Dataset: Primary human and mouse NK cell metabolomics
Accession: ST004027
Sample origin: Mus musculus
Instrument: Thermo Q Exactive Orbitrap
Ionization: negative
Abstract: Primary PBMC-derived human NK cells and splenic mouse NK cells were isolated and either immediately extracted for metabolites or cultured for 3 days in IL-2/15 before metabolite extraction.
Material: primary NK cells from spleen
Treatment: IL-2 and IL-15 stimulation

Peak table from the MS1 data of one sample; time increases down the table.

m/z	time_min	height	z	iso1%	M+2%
305.161	9.57	1.1e4	-	-	-
329.160	9.57	1.1e4	-	-	-
313.129	9.57	9.2e3	-	-	-
123.901	9.57	8.0e3	-	-	-
76.990	9.57	7.0e3	-	-	-
302.534	9.61	4.2e4	-	-	-
163.039	9.61	1.4e4	-	-	-
312.993	9.61	1.1e4	-	-	-
373.187	9.61	9.6e3	-	-	-
279.109	9.65	1.2e4	-	-	-
144.074	9.65	8.5e3	-	-	-
492.870	9.65	8.2e3	-	-	-
122.024	9.65	7.8e3	-	-	-
112.039	9.68	1.6e4	-	-	-
165.011	9.68	1.4e4	-	-	-
113.060	9.68	1.2e4	-	-	-
466.001	9.68	1.2e4	-	-	-
187.133	9.68	1.1e4	-	-	-
329.288	9.68	1.0e4	-	-	-
111.044	9.68	9.2e3	-	-	-
312.972	9.68	8.5e3	-	-	-
242.052	9.68	8.4e3	-	-	-
102.019	9.68	8.1e3	-	-	-
162.076	9.68	6.5e3	-	-	-
208.934	9.72	2.1e4	-	-	-
165.024	9.72	1.6e4	-	-	-
190.017	9.72	1.3e4	-	-	-
225.076	9.72	1.3e4	-	-	-
170.118	9.72	1.2e4	-	-	-
448.004	9.72	1.1e4	-	-	-
178.962	9.72	1.0e4	-	-	-
88.003	9.72	1.0e4	-	-	-
331.000	9.72	9.5e3	-	-	-
186.076	9.72	7.9e3	-	-	-
101.063	9.76	1.7e4	-	-	-
272.883	9.76	1.6e4	-	-	-
622.014	9.76	1.2e4	-	-	-
288.058	9.76	9.6e3	-	-	-
210.076	9.76	9.1e3	-	-	-
93.000	9.76	7.7e3	-	-	-
233.066	9.76	6.6e3	-	-	-
99.016	9.76	6.4e3	-	-	-
94.983	9.80	2.2e4	-	-	-
644.536	9.80	1.6e4	-	-	-
172.024	9.80	1.6e4	-	-	-
99.032	9.80	1.6e4	-	-	-
259.082	9.80	1.2e4	-	-	-
154.050	9.80	8.0e3	-	-	-
239.034	9.84	3.0e4	-	-	-
433.998	9.84	1.8e4	-	-	-
217.989	9.84	1.3e4	-	-	-
328.925	9.84	1.1e4	-	-	-
174.962	9.84	9.8e3	-	-	-
273.171	9.84	9.2e3	-	-	-
95.005	9.84	8.8e3	-	-	-
269.139	9.84	7.4e3	-	-	-
351.100	9.88	1.5e4	-	-	-
123.988	9.88	1.1e4	-	-	-
181.013	9.88	7.4e3	-	-	-
272.081	9.92	1.3e4	-	-	-
149.060	9.92	1.3e4	-	-	-
283.155	9.92	1.1e4	-	-	-
201.040	9.92	8.4e3	-	-	-
333.059	9.96	1.8e4	-	-	-
322.045	9.96	1.1e4	-	-	-
237.950	9.96	1.0e4	-	-	-
529.013	9.96	9.3e3	-	-	-
211.108	9.96	5.6e3	-	-	-
155.946	10.00	1.4e4	-	-	-
128.071	10.00	1.2e4	-	-	-
177.092	10.00	1.2e4	-	-	-
371.998	10.00	9.2e3	-	-	-
308.985	10.00	6.3e3	-	-	-
556.996	10.00	6.2e3	-	-	-
184.952	10.05	2.2e4	-	-	-
543.523	10.05	1.1e4	-	-	-
723.561	10.05	1.1e4	-	-	-
210.113	10.05	1.0e4	-	-	-
199.019	10.05	1.0e4	-	-	-
289.166	10.05	8.2e3	-	-	-
303.108	10.05	7.0e3	-	-	-
233.924	10.09	1.4e4	-	-	-
210.913	10.09	1.2e4	-	-	-
146.987	10.09	1.0e4	-	-	-
239.092	10.09	8.4e3	-	-	-
184.967	10.13	4.7e4	-	-	-
103.003	10.13	4.0e4	-	-	-
183.033	10.13	1.5e4	-	-	-
89.060	10.13	1.2e4	-	-	-
264.161	10.13	6.9e3	-	-	-
386.182	10.13	6.7e3	-	-	-
91.078	10.17	1.9e4	-	-	-
182.977	10.17	1.8e4	-	-	-
99.033	10.17	1.4e4	-	-	-
303.145	10.17	1.4e4	-	-	-
185.111	10.17	1.1e4	-	-	-
326.188	10.21	8.8e3	-	-	-
345.155	10.21	8.0e3	-	-	-
159.029	10.21	8.0e3	-	-	-
116.079	10.21	7.7e3	-	-	-
